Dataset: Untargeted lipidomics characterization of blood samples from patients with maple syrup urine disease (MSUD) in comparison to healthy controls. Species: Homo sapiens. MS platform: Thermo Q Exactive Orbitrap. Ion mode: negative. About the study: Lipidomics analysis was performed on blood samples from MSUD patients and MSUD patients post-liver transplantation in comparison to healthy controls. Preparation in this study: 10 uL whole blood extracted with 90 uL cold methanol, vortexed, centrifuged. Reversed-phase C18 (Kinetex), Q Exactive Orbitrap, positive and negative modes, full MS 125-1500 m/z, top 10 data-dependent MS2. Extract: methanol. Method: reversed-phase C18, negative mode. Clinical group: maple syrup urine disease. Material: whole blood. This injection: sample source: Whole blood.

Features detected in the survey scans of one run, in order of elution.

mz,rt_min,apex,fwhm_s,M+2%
138.074,0.79,6.5e3,4,-
143.045,0.79,1.6e5,45,-
211.145,0.79,2.7e4,43,-
232.120,0.79,1.3e4,28,-
172.062,0.79,1.2e4,27,-
183.138,0.79,1.2e4,20,-
184.108,0.79,1.1e4,20,-
267.172,0.79,1.1e4,36,-
209.104,0.79,1.0e4,21,-
191.101,0.79,9.1e3,16,-
187.108,0.79,9.0e3,3,-
140.034,0.79,7.8e3,36,-
243.135,0.80,1.8e4,37,-
195.077,0.80,1.7e4,43,-
246.125,0.80,1.6e4,20,-
186.113,0.80,1.6e4,44,-
170.093,0.80,1.5e4,36,-
277.167,0.80,1.3e4,33,-
204.077,0.80,1.3e4,38,-
216.114,0.80,1.2e4,29,-
237.136,0.80,1.2e4,35,-
146.035,0.80,1.2e4,33,-
205.072,0.80,1.2e4,21,-
322.177,0.80,1.1e4,39,-
207.088,0.80,1.1e4,32,-
214.108,0.80,1.1e4,37,-
233.141,0.80,1.1e4,22,-
246.136,0.80,1.0e4,21,-
305.162,0.80,8.9e3,10,-
212.140,0.80,8.8e3,8,-
219.114,0.80,8.7e3,3,-
281.151,0.80,7.7e3,5,-
202.026,0.81,1.4e5,125,-
499.162,0.81,1.3e4,12,-
151.070,0.81,1.3e4,35,-
346.993,0.81,1.0e4,6,-
226.145,0.81,9.8e3,44,-
281.241,0.81,9.5e3,5,-
216.089,0.81,8.6e3,7,-
195.905,0.81,7.6e3,3,-
131.035,0.82,3.4e4,26,-
449.151,0.82,2.9e4,8,-
297.047,0.82,1.0e4,2,-
301.217,0.82,9.3e3,8,-
195.050,0.82,9.1e3,7,-
132.922,0.82,8.6e3,57,-
136.076,0.82,8.4e3,16,-
289.130,0.82,8.2e3,5,-
299.259,0.82,7.8e3,5,-
311.223,0.82,6.6e4,19,-
136.890,0.82,3.8e4,37,-
165.085,0.82,1.3e4,38,-
255.124,0.82,9.1e3,12,-
158.035,0.82,8.9e3,11,-
159.055,0.82,8.8e3,3,-
235.145,0.82,8.7e3,2,-
275.115,0.82,7.3e3,3,-
214.098,0.82,7.2e3,8,-
135.894,0.83,1.6e4,21,-
178.959,0.83,8.4e3,6,-
163.075,0.84,7.6e3,4,-
201.021,0.84,1.5e4,11,-
181.086,0.84,1.1e4,8,-
163.050,0.84,1.0e4,24,-
298.932,0.84,8.4e3,2,-
150.030,0.85,9.6e3,10,-
303.146,0.85,7.1e3,2,-
611.251,0.85,6.9e3,3,-
265.131,0.85,1.0e4,17,-
412.967,0.86,5.7e4,4,-
212.093,0.86,6.5e3,3,-
368.977,0.87,7.5e4,4,-
194.082,0.87,2.4e4,9,-
177.086,0.87,9.2e3,4,-
227.103,0.87,8.3e3,4,-
256.130,0.87,8.0e3,6,-
168.085,0.87,6.8e3,6,-
170.081,0.88,1.6e4,47,-
225.186,0.88,9.9e3,10,-
169.061,0.89,2.4e4,43,-
145.076,0.89,9.6e3,27,-
268.130,0.89,9.5e3,5,-
225.136,0.89,8.6e3,3,-
173.071,0.89,8.4e3,16,-
196.097,0.89,8.3e3,25,-
198.124,0.89,7.3e3,6,-
143.020,0.89,6.6e3,6,-
245.150,0.90,1.4e4,40,-
279.197,0.91,1.0e4,4,-
262.955,0.91,8.6e3,11,-
187.108,0.91,8.6e3,7,-
271.119,0.91,8.3e3,13,-
222.077,0.92,1.7e4,8,-
180.102,0.92,1.5e4,42,-
271.167,0.92,1.4e4,40,-
286.166,0.92,1.1e4,31,-
219.114,0.92,9.1e3,5,-
130.058,0.92,8.3e3,3,-
281.151,0.92,8.2e3,4,-
197.082,0.93,7.9e3,7,-
